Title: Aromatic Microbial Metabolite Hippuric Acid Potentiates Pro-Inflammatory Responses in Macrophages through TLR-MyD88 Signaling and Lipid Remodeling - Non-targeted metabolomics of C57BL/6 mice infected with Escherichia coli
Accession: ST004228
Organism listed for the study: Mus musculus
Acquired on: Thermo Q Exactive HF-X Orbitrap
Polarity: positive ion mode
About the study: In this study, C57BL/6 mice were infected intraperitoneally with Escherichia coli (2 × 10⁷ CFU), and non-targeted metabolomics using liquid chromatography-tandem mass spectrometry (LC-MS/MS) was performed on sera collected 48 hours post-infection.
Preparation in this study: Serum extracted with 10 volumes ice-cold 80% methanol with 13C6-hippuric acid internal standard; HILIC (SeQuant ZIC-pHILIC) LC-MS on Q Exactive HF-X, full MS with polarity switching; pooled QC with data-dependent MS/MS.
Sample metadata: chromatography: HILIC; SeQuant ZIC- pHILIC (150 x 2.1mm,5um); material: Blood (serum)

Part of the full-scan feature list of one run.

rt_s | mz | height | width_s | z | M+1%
82 | 637.3068 | 1.0e6 | 7 | 1 | 38
82 | 429.2366 | 5.9e5 | 7 | 2 | 54
82 | 272.1862 | 5.5e5 | 8 | - | -
82 | 380.1841 | 4.3e5 | 6 | - | -
82 | 203.1072 | 3.5e5 | 17 | - | -
82 | 347.5475 | 3.2e5 | 4 | - | -
83 | 441.7887 | 5.5e6 | 8 | 2 | 54
83 | 696.4359 | 4.9e6 | 7 | 1 | 47
83 | 259.1698 | 4.9e6 | 8 | 1 | 18
83 | 79.3841 | 4.1e6 | 7 | - | -
83 | 332.8722 | 3.6e6 | 7 | 3 | 59
83 | 529.2555 | 3.6e6 | 7 | 1 | 33
83 | 79.3849 | 2.7e6 | 7 | - | -
83 | 107.0495 | 2.7e6 | 11 | - | -
83 | 585.3183 | 2.4e6 | 7 | 1 | 38
83 | 425.7754 | 2.2e6 | 8 | 2 | 54
83 | 389.2544 | 1.9e6 | 7 | 3 | 58
83 | 730.4650 | 1.9e6 | 8 | 1 | 46
83 | 79.4956 | 1.8e6 | 7 | - | -
83 | 351.2440 | 1.7e6 | 8 | 3 | 44
83 | 371.1019 | 1.4e6 | 8 | 1 | 19
83 | 640.3731 | 1.4e6 | 7 | 1 | 52
83 | 178.6154 | 1.2e6 | 7 | - | -
83 | 654.3332 | 1.2e6 | 7 | 1 | 31
83 | 372.2205 | 1.2e6 | 7 | 2 | 45
83 | 79.4963 | 1.1e6 | 7 | - | -
83 | 178.6180 | 1.1e6 | 7 | - | -
83 | 746.4603 | 1.1e6 | 7 | 1 | 47
83 | 255.1595 | 1.0e6 | 25 | - | -
83 | 292.1928 | 8.7e5 | 6 | - | -
83 | 663.4551 | 8.0e5 | 7 | 1 | 52
83 | 263.6849 | 7.3e5 | 8 | - | -
83 | 379.2284 | 7.0e5 | 7 | - | -
83 | 299.0623 | 6.8e5 | 9 | - | -
83 | 141.0662 | 6.7e5 | 8 | - | -
83 | 455.1821 | 5.8e5 | 6 | - | -
83 | 719.4253 | 5.6e5 | 8 | 1 | 52
83 | 301.0978 | 5.6e5 | 6 | - | -
83 | 178.8663 | 5.3e5 | 7 | - | -
83 | 427.2652 | 5.2e5 | 6 | 3 | 74
83 | 250.1550 | 5.1e5 | 10 | - | -
83 | 52.5760 | 4.9e5 | 6 | - | -
83 | 219.1747 | 4.8e5 | 32 | - | -
83 | 309.5371 | 4.8e5 | 12 | - | -
83 | 178.8688 | 4.7e5 | 7 | - | -
83 | 205.1228 | 4.5e5 | 28 | - | -
83 | 292.4437 | 4.3e5 | 6 | - | -
83 | 554.1773 | 4.2e5 | 4 | - | -
83 | 429.0894 | 3.6e5 | 12 | - | -
83 | 680.4810 | 3.5e5 | 4 | - | -
83 | 342.8758 | 3.4e5 | 6 | - | -
83 | 284.1861 | 3.1e5 | 11 | - | -
83 | 229.1804 | 2.2e5 | 12 | - | -
84 | 485.2906 | 2.4e6 | 8 | 1 | 23
84 | 391.2849 | 2.2e6 | 11 | 1 | 26
84 | 322.2123 | 1.5e6 | 7 | 2 | 44
84 | 355.0706 | 7.3e5 | 7 | - | -
84 | 193.1390 | 6.9e5 | 17 | - | -
84 | 211.1698 | 4.9e5 | 32 | - | -
84 | 193.1592 | 4.8e5 | 23 | - | -
84 | 223.4881 | 4.5e5 | 8 | - | -
84 | 583.3782 | 4.2e5 | 8 | - | -
84 | 337.2014 | 3.9e5 | 6 | - | -
84 | 322.0781 | 3.7e5 | 9 | - | -
84 | 371.3163 | 3.5e5 | 17 | - | -
84 | 427.2523 | 3.2e5 | 14 | - | -
84 | 263.9356 | 3.2e5 | 6 | - | -
84 | 143.0945 | 3.2e5 | 12 | - | -
84 | 239.2011 | 2.8e5 | 21 | - | -
84 | 281.2117 | 2.4e5 | 21 | - | -
84 | 356.2074 | 2.4e5 | 7 | - | -
84 | 672.3862 | 2.3e5 | 4 | - | -
85 | 226.1806 | 4.7e6 | 18 | 1 | 13
85 | 228.1963 | 4.3e6 | 21 | 1 | 13
85 | 256.8510 | 4.2e6 | 10 | 3 | 41
85 | 384.7727 | 3.9e6 | 8 | 2 | 43
85 | 502.3172 | 2.4e6 | 8 | 1 | 32
85 | 430.2444 | 2.0e6 | 8 | 1 | 22
85 | 599.3914 | 1.9e6 | 7 | 1 | 32
85 | 244.1912 | 1.9e6 | 21 | - | -
85 | 209.1541 | 1.8e6 | 20 | 1 | 20
85 | 297.0830 | 1.7e6 | 9 | - | -
85 | 399.2513 | 1.3e6 | 11 | - | -
85 | 251.0473 | 1.2e6 | 20 | - | -
85 | 151.1485 | 9.9e5 | 8 | - | -
85 | 370.2959 | 9.6e5 | 15 | - | -
85 | 173.1329 | 8.8e5 | 8 | - | -
85 | 118.0654 | 8.8e5 | 41 | - | -
85 | 191.1435 | 7.8e5 | 20 | - | -
85 | 315.2046 | 7.4e5 | 15 | - | -
85 | 224.0637 | 6.7e5 | 9 | - | -
85 | 208.1701 | 6.5e5 | 15 | - | -
85 | 269.2480 | 6.3e5 | 9 | - | -
85 | 205.0864 | 6.2e5 | 27 | - | -
85 | 332.1201 | 6.0e5 | 8 | - | -
85 | 310.2383 | 5.3e5 | 8 | - | -
85 | 311.2949 | 5.3e5 | 7 | - | -
85 | 232.1912 | 5.3e5 | 9 | - | -
85 | 389.1124 | 5.0e5 | 8 | - | -
85 | 181.1591 | 4.5e5 | 23 | - | -
85 | 458.3483 | 4.3e5 | 11 | - | -
85 | 225.0610 | 4.2e5 | 17 | - | -
85 | 121.0288 | 4.1e5 | 34 | - | -
85 | 227.1647 | 4.0e5 | 27 | - | -
85 | 190.0720 | 3.6e5 | 6 | - | -
85 | 298.0825 | 3.4e5 | 6 | - | -
85 | 352.3217 | 3.4e5 | 10 | - | -
85 | 567.3652 | 3.3e5 | 6 | - | -
85 | 169.1591 | 3.3e5 | 16 | - | -
85 | 207.1749 | 3.3e5 | 35 | - | -
85 | 177.0875 | 3.1e5 | 8 | - | -
85 | 440.4106 | 3.0e5 | 6 | - | -
85 | 315.2536 | 2.9e5 | 7 | - | -
85 | 265.2167 | 2.7e5 | 25 | - | -
85 | 84.5842 | 2.4e5 | 5 | - | -
86 | 223.0642 | 4.8e6 | 9 | - | -
86 | 451.3191 | 3.4e6 | 9 | 1 | 25
86 | 381.2026 | 2.2e6 | 14 | 1 | 20
86 | 310.3109 | 1.5e6 | 20 | 1 | 21
86 | 336.3265 | 1.2e6 | 16 | - | -
86 | 355.2848 | 8.9e5 | 9 | 1 | 31
86 | 133.1015 | 8.2e5 | 28 | - | -
86 | 198.1857 | 7.8e5 | 36 | - | -
86 | 326.2695 | 7.4e5 | 18 | - | -
86 | 330.1704 | 6.2e5 | 29 | - | -
86 | 199.0371 | 6.0e5 | 14 | - | -
86 | 163.1485 | 5.9e5 | 20 | - | -
86 | 414.3220 | 5.7e5 | 8 | - | -
86 | 237.1854 | 5.6e5 | 20 | - | -
86 | 355.3688 | 5.5e5 | 17 | - | -
86 | 137.1329 | 5.0e5 | 29 | - | -
86 | 341.3055 | 4.9e5 | 15 | - | -
86 | 309.2065 | 4.4e5 | 24 | - | -
86 | 225.0434 | 4.3e5 | 20 | - | -
86 | 390.3218 | 4.2e5 | 16 | - | -
86 | 250.1913 | 3.8e5 | 7 | - | -
86 | 381.2983 | 3.6e5 | 17 | - | -
86 | 279.2323 | 3.6e5 | 29 | - | -
86 | 263.2375 | 3.5e5 | 18 | - | -
86 | 283.2637 | 3.4e5 | 27 | - | -
86 | 255.2323 | 3.3e5 | 18 | - | -
86 | 366.3737 | 3.1e5 | 12 | - | -
86 | 359.3160 | 3.1e5 | 32 | - | -
86 | 339.2898 | 3.0e5 | 17 | - | -
86 | 269.2115 | 2.9e5 | 14 | - | -
86 | 354.3372 | 2.9e5 | 7 | - | -
86 | 356.2802 | 2.8e5 | 10 | - | -
86 | 209.1780 | 2.8e5 | 6 | - | -
86 | 165.1642 | 2.8e5 | 8 | - | -
86 | 243.1596 | 2.7e5 | 11 | - | -
88 | 284.2953 | 3.5e6 | 21 | 1 | 19
88 | 121.0651 | 7.8e5 | 23 | - | -
88 | 460.2549 | 7.4e5 | 8 | - | -
88 | 163.1121 | 6.1e5 | 27 | - | -
88 | 227.2010 | 5.9e5 | 18 | - | -
88 | 436.2568 | 5.2e5 | 18 | - | -
88 | 256.2639 | 4.7e5 | 25 | - | -
88 | 221.1177 | 4.2e5 | 26 | - | -
88 | 175.1486 | 4.1e5 | 23 | - | -
88 | 297.2430 | 3.9e5 | 23 | - | -
88 | 327.0786 | 3.7e5 | 29 | - | -
88 | 327.2534 | 3.7e5 | 17 | - | -
88 | 267.2324 | 3.7e5 | 17 | - | -
88 | 255.1959 | 3.6e5 | 21 | - | -
88 | 225.1854 | 3.6e5 | 38 | - | -
88 | 191.1799 | 3.6e5 | 33 | - | -
88 | 332.1497 | 3.3e5 | 29 | - | -
88 | 161.1329 | 3.2e5 | 25 | - | -
88 | 265.2532 | 3.1e5 | 6 | - | -
88 | 251.2011 | 3.1e5 | 30 | - | -
88 | 357.3004 | 3.0e5 | 17 | - | -
88 | 374.5791 | 2.8e5 | 12 | - | -
88 | 241.1805 | 2.4e5 | 7 | - | -
88 | 279.1961 | 2.3e5 | 9 | - | -
88 | 177.1642 | 2.2e5 | 21 | - | -
89 | 387.1808 | 2.4e6 | 18 | 1 | 20
89 | 404.2074 | 1.4e6 | 18 | 1 | 38
89 | 419.7753 | 8.5e5 | 21 | 2 | 68
89 | 149.1329 | 5.6e5 | 24 | - | -
89 | 197.1541 | 4.7e5 | 25 | - | -
89 | 223.1697 | 4.4e5 | 23 | - | -
89 | 387.1930 | 4.4e5 | 16 | - | -
89 | 540.3291 | 3.5e5 | 5 | - | -
89 | 311.1858 | 3.2e5 | 28 | - | -
89 | 360.2022 | 3.2e5 | 15 | - | -
89 | 281.1752 | 2.9e5 | 25 | - | -
89 | 362.2178 | 2.9e5 | 30 | - | -
89 | 415.2121 | 2.6e5 | 15 | - | -
89 | 189.1643 | 2.0e5 | 15 | - | -
90 | 288.1810 | 4.8e5 | 20 | - | -
90 | 246.1341 | 4.8e5 | 40 | - | -
90 | 267.1233 | 4.0e5 | 19 | - | -
90 | 235.1698 | 3.8e5 | 34 | - | -
90 | 207.1385 | 3.7e5 | 35 | - | -
90 | 250.1807 | 3.7e5 | 23 | - | -
90 | 167.1435 | 3.3e5 | 30 | - | -
90 | 277.1804 | 2.9e5 | 20 | - | -
90 | 364.2335 | 2.8e5 | 20 | - | -
90 | 230.1756 | 2.6e5 | 21 | - | -
90 | 97.1015 | 2.2e5 | 18 | - | -
91 | 123.1171 | 2.0e6 | 28 | - | -
91 | 485.3592 | 1.1e6 | 20 | 1 | 23
91 | 119.0859 | 1.0e6 | 37 | - | -
91 | 135.1171 | 6.7e5 | 30 | - | -
91 | 239.1646 | 6.4e5 | 25 | - | -
91 | 221.1541 | 4.9e5 | 25 | - | -
91 | 194.1125 | 4.8e5 | 18 | - | -
91 | 295.1909 | 3.3e5 | 20 | - | -
91 | 83.0858 | 3.1e5 | 32 | - | -
91 | 301.1650 | 2.6e5 | 25 | - | -
92 | 105.0702 | 1.2e6 | 25 | - | -
92 | 195.1384 | 1.2e6 | 25 | - | -
92 | 318.1916 | 7.9e5 | 23 | - | -
92 | 267.1596 | 4.9e5 | 23 | - | -
92 | 147.1172 | 4.5e5 | 25 | - | -
92 | 269.1752 | 4.0e5 | 26 | - | -
92 | 290.1966 | 3.8e5 | 18 | - | -
92 | 110.1049 | 2.9e5 | 30 | - | -
92 | 329.1964 | 2.3e5 | 16 | - | -
92 | 520.2762 | 2.3e5 | 7 | - | -
93 | 484.2314 | 1.0e6 | 15 | - | -
93 | 211.1334 | 9.1e5 | 23 | - | -
93 | 246.1705 | 8.5e5 | 21 | - | -
93 | 274.1653 | 7.2e5 | 19 | - | -
93 | 135.0808 | 5.4e5 | 29 | - | -
93 | 237.1490 | 5.4e5 | 26 | - | -
93 | 304.1759 | 5.3e5 | 24 | - | -
93 | 244.1549 | 5.1e5 | 32 | - | -
93 | 149.0965 | 5.0e5 | 32 | - | -
93 | 280.1676 | 4.5e5 | 12 | - | -
93 | 179.1435 | 4.0e5 | 26 | - | -
93 | 251.1646 | 3.8e5 | 21 | - | -
93 | 380.2283 | 3.8e5 | 18 | - | -
93 | 325.2012 | 3.6e5 | 16 | - | -
93 | 207.1021 | 3.6e5 | 24 | - | -
93 | 260.1861 | 3.3e5 | 23 | - | -
93 | 271.1908 | 3.1e5 | 7 | - | -
93 | 302.1602 | 2.9e5 | 10 | - | -
93 | 119.0495 | 2.8e5 | 28 | - | -
93 | 278.1520 | 2.3e5 | 16 | - | -
94 | 260.1498 | 8.9e5 | 20 | - | -
94 | 81.0701 | 8.3e5 | 37 | - | -
94 | 280.1861 | 8.2e5 | 16 | 3 | 55
94 | 193.1228 | 7.8e5 | 23 | - | -
94 | 93.0702 | 7.7e5 | 36 | - | -
94 | 241.1438 | 6.0e5 | 34 | - | -
94 | 321.3157 | 6.0e5 | 20 | - | -
94 | 306.1915 | 5.3e5 | 21 | - | -
94 | 271.1545 | 4.8e5 | 25 | - | -
94 | 165.1278 | 4.5e5 | 25 | - | -
94 | 223.1334 | 4.1e5 | 30 | - | -
94 | 322.1866 | 3.7e5 | 25 | - | -
94 | 265.1803 | 3.5e5 | 42 | - | -
94 | 282.2795 | 3.1e5 | 36 | - | -
94 | 304.2123 | 2.7e5 | 14 | - | -
94 | 265.6981 | 2.4e5 | 14 | - | -
94 | 378.2128 | 2.4e5 | 17 | - | -
95 | 109.1015 | 3.1e6 | 44 | - | -
95 | 197.1177 | 9.0e5 | 29 | - | -
95 | 251.1283 | 5.9e5 | 36 | - | -
95 | 334.1865 | 5.4e5 | 20 | - | -
95 | 253.1803 | 5.0e5 | 29 | - | -
95 | 283.1181 | 4.2e5 | 23 | - | -
95 | 285.1701 | 3.9e5 | 27 | - | -
95 | 320.1709 | 3.4e5 | 33 | - | -
95 | 85.0286 | 3.4e5 | 25 | - | -
95 | 191.1071 | 3.2e5 | 34 | - | -
95 | 245.1946 | 2.4e5 | 11 | - | -
97 | 113.0600 | 1.7e6 | 34 | - | -
97 | 137.0965 | 1.6e6 | 29 | - | -
97 | 107.0858 | 1.3e6 | 42 | - | -
97 | 346.2229 | 9.7e5 | 27 | - | -
97 | 85.0650 | 7.6e5 | 36 | - | -
97 | 225.1490 | 5.5e5 | 28 | - | -
97 | 183.1384 | 4.8e5 | 38 | - | -
97 | 376.2338 | 3.6e5 | 23 | - | -
97 | 255.1232 | 3.5e5 | 25 | - | -
97 | 177.0914 | 3.3e5 | 38 | - | -
97 | 229.1075 | 3.2e5 | 19 | - | -
97 | 257.1388 | 3.1e5 | 27 | - | -
97 | 175.1122 | 3.1e5 | 30 | - | -
97 | 131.0859 | 2.9e5 | 38 | - | -
98 | 95.0858 | 2.7e6 | 37 | - | -
98 | 121.1015 | 2.0e6 | 28 | - | -
98 | 317.2157 | 1.5e6 | 19 | - | -
98 | 153.0914 | 1.5e6 | 36 | - | -
98 | 167.1071 | 1.2e6 | 36 | - | -
98 | 179.1071 | 1.2e6 | 29 | - | -
98 | 177.1278 | 4.8e5 | 25 | - | -
98 | 393.2518 | 4.4e5 | 17 | - | -
98 | 151.0758 | 4.3e5 | 35 | - | -
98 | 269.1389 | 3.8e5 | 20 | - | -
98 | 189.1278 | 2.2e5 | 8 | - | -
98 | 189.1126 | 2.1e5 | 11 | - | -
99 | 139.1121 | 1.2e6 | 34 | - | -
99 | 229.1440 | 7.1e5 | 37 | - | -
99 | 113.0964 | 5.8e5 | 36 | - | -
99 | 181.0864 | 4.9e5 | 35 | - | -
99 | 392.2284 | 3.1e5 | 24 | - | -
99 | 159.1172 | 2.8e5 | 34 | - | -
99 | 141.0550 | 2.8e5 | 33 | - | -
99 | 348.2022 | 2.7e5 | 23 | - | -
99 | 265.1439 | 2.3e5 | 16 | - | -
99 | 308.2072 | 2.3e5 | 9 | - | -
100 | 141.0914 | 2.0e6 | 33 | - | -
100 | 192.1154 | 1.6e6 | 17 | - | -
100 | 171.1020 | 1.1e6 | 34 | - | -
100 | 99.0807 | 9.9e5 | 30 | - | -
100 | 271.1782 | 9.9e5 | 18 | 2 | 29
100 | 239.1284 | 7.4e5 | 38 | - | -
100 | 195.1021 | 6.8e5 | 33 | - | -
100 | 268.1911 | 5.9e5 | 19 | - | -
100 | 209.1177 | 5.4e5 | 27 | - | -
100 | 283.1544 | 3.8e5 | 21 | - | -
100 | 199.1334 | 3.4e5 | 27 | - | -
100 | 230.1392 | 2.9e5 | 7 | - | -
100 | 272.1497 | 2.8e5 | 17 | - | -
100 | 200.2014 | 2.8e5 | 37 | - | -
100 | 332.2072 | 2.6e5 | 18 | - | -
100 | 366.2123 | 2.4e5 | 5 | - | -
100 | 171.1258 | 2.2e5 | 18 | - | -
100 | 234.1705 | 2.0e5 | 7 | - | -
100 | 299.1494 | 2.0e5 | 10 | - | -
100 | 396.2234 | 2.0e5 | 9 | - | -
100 | 394.2441 | 2.0e5 | 10 | - | -
101 | 111.0808 | 3.2e6 | 33 | 1 | 10
101 | 181.0976 | 2.5e6 | 16 | - | -
101 | 188.1650 | 2.4e6 | 20 | 1 | 10
101 | 109.0651 | 2.2e6 | 30 | - | -
101 | 125.0965 | 1.4e6 | 37 | - | -
101 | 181.1227 | 1.4e6 | 29 | - | -
101 | 111.0444 | 9.3e5 | 40 | - | -
101 | 265.1964 | 6.8e5 | 18 | - | -
101 | 185.1178 | 6.6e5 | 35 | - | -
101 | 248.1497 | 6.5e5 | 29 | - | -
101 | 253.1439 | 6.4e5 | 24 | - | -
101 | 95.0494 | 5.7e5 | 36 | - | -
101 | 136.1124 | 4.6e5 | 32 | - | -
101 | 320.2072 | 4.5e5 | 19 | - | -
101 | 360.2385 | 4.3e5 | 23 | - | -
101 | 137.0601 | 2.8e5 | 37 | - | -
101 | 212.0908 | 2.2e5 | 15 | - | -
101 | 537.1663 | 2.2e5 | 9 | - | -
101 | 150.1210 | 2.0e5 | 20 | - | -
102 | 139.0757 | 1.5e6 | 33 | - | -
102 | 151.1121 | 9.0e5 | 38 | - | -
102 | 213.1126 | 7.4e5 | 30 | - | -
102 | 362.7594 | 6.4e5 | 17 | 2 | 45
102 | 215.1283 | 6.2e5 | 24 | - | -
102 | 213.1490 | 5.3e5 | 27 | - | -
102 | 555.3648 | 5.1e5 | 20 | - | -
102 | 232.1548 | 4.6e5 | 20 | - | -
102 | 200.1650 | 2.5e5 | 24 | - | -
102 | 96.0891 | 2.2e5 | 11 | - | -
103 | 97.0651 | 4.5e6 | 34 | 1 | 8
103 | 115.0757 | 3.4e6 | 34 | - | -
103 | 99.0443 | 2.4e6 | 29 | - | -
103 | 290.1602 | 7.9e5 | 19 | - | -
103 | 225.1127 | 5.1e5 | 24 | - | -
103 | 243.1233 | 4.2e5 | 28 | - | -
103 | 173.1177 | 4.2e5 | 20 | - | -
104 | 169.0864 | 5.5e6 | 25 | 1 | 9
104 | 149.1176 | 3.2e6 | 26 | - | -
104 | 101.0600 | 2.0e6 | 36 | - | -
104 | 262.1654 | 1.8e6 | 17 | - | -
104 | 155.1070 | 1.7e6 | 34 | - | -
104 | 278.1603 | 1.4e6 | 19 | - | -
104 | 227.1282 | 1.3e6 | 27 | - | -
104 | 166.1442 | 1.3e6 | 93 | - | -
104 | 157.0863 | 7.4e5 | 29 | - | -
104 | 242.1756 | 6.8e5 | 19 | - | -
104 | 292.1759 | 6.1e5 | 23 | - | -
104 | 324.2021 | 5.8e5 | 20 | - | -
104 | 336.2021 | 5.4e5 | 25 | - | -
104 | 231.1233 | 3.3e5 | 16 | - | -
104 | 410.2390 | 3.0e5 | 26 | - | -
104 | 340.1971 | 2.9e5 | 15 | - | -
104 | 364.1966 | 2.7e5 | 37 | - | -
104 | 258.1705 | 2.5e5 | 9 | - | -
106 | 204.1235 | 1.8e6 | 25 | - | -
106 | 266.1602 | 8.6e5 | 15 | - | -
106 | 218.1392 | 8.2e5 | 20 | - | -
106 | 201.1126 | 5.7e5 | 25 | - | -
106 | 276.1447 | 4.5e5 | 30 | - | -
106 | 276.1810 | 4.2e5 | 26 | - | -
106 | 352.1970 | 3.9e5 | 18 | - | -
106 | 245.1389 | 3.5e5 | 27 | - | -
106 | 280.1758 | 3.0e5 | 15 | - | -
106 | 220.1548 | 2.9e5 | 20 | - | -
106 | 398.2392 | 2.4e5 | 11 | - | -
106 | 264.1810 | 1.9e5 | 12 | - | -
107 | 156.1119 | 3.8e6 | 14 | - | -
107 | 153.0550 | 1.8e6 | 16 | - | -
107 | 127.0757 | 1.3e6 | 36 | - | -
107 | 131.0706 | 9.1e5 | 29 | - | -
107 | 187.0970 | 5.2e5 | 27 | - | -
107 | 83.0494 | 4.0e5 | 39 | - | -
108 | 183.1021 | 3.0e6 | 24 | 1 | 9
108 | 220.1103 | 9.5e5 | 18 | - | -
108 | 165.0915 | 9.2e5 | 33 | - | -
